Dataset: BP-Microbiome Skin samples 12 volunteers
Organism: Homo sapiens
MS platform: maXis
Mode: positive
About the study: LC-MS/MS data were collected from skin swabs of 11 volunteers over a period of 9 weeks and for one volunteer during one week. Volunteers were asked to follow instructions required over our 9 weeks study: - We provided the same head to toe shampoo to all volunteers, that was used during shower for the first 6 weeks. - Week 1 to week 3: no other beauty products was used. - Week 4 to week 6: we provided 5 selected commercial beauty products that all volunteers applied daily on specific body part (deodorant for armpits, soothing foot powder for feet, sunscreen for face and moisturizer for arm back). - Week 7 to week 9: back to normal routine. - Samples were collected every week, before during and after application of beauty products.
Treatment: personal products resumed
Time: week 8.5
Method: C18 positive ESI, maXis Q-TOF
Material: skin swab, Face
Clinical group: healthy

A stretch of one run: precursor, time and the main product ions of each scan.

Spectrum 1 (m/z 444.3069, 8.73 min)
119.087=192
123.081=124
123.095=145
125.135=138
133.084=175
210.117=214
242.862=125
308.202=132
433.344=124
444.307=999

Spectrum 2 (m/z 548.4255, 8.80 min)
115.111=999
116.114=228
117.090=492
173.153=690
214.155=302
243.176=269
289.238=312
307.240=259
542.391=375
542.877=269

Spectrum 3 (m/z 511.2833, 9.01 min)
142.938=999
144.938=115
160.948=115
162.948=71
174.145=67
441.293=67
491.427=124
495.405=77
509.347=76
511.283=264

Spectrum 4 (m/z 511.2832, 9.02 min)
88.012=51
89.063=51
142.939=999
143.972=48
144.935=117
160.950=113
491.425=63
492.433=79
509.463=63
511.280=317

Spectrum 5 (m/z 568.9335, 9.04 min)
115.112=331
117.090=549
164.922=658
173.155=707
200.898=386
209.202=336
227.205=321
283.255=331
317.941=321
567.422=999

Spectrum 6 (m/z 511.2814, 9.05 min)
82.945=51
142.939=999
144.936=84
160.948=79
199.152=54
247.237=54
383.829=75
491.425=86
509.376=204
511.281=256

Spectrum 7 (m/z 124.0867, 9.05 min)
123.093=148
123.968=85
124.087=999
124.544=16

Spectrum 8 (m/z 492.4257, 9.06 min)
117.054=999
125.095=557
133.092=941
158.092=516
363.786=442
380.370=679
403.363=459
475.390=802
476.403=442
489.806=442

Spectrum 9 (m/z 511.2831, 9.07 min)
114.090=68
142.939=999
144.935=116
160.948=120
178.968=50
264.201=53
492.440=66
509.380=523
509.435=75
511.283=243

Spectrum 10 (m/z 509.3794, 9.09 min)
129.056=59
133.085=80
142.939=677
160.949=110
219.109=63
268.819=71
369.353=87
489.808=81
491.430=83
509.380=999

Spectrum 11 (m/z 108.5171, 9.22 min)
79.859=87
97.010=753
100.512=579
108.518=999

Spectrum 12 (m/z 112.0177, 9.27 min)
97.008=874
99.949=937
100.023=999
101.011=297
101.103=812
109.018=562
110.010=937
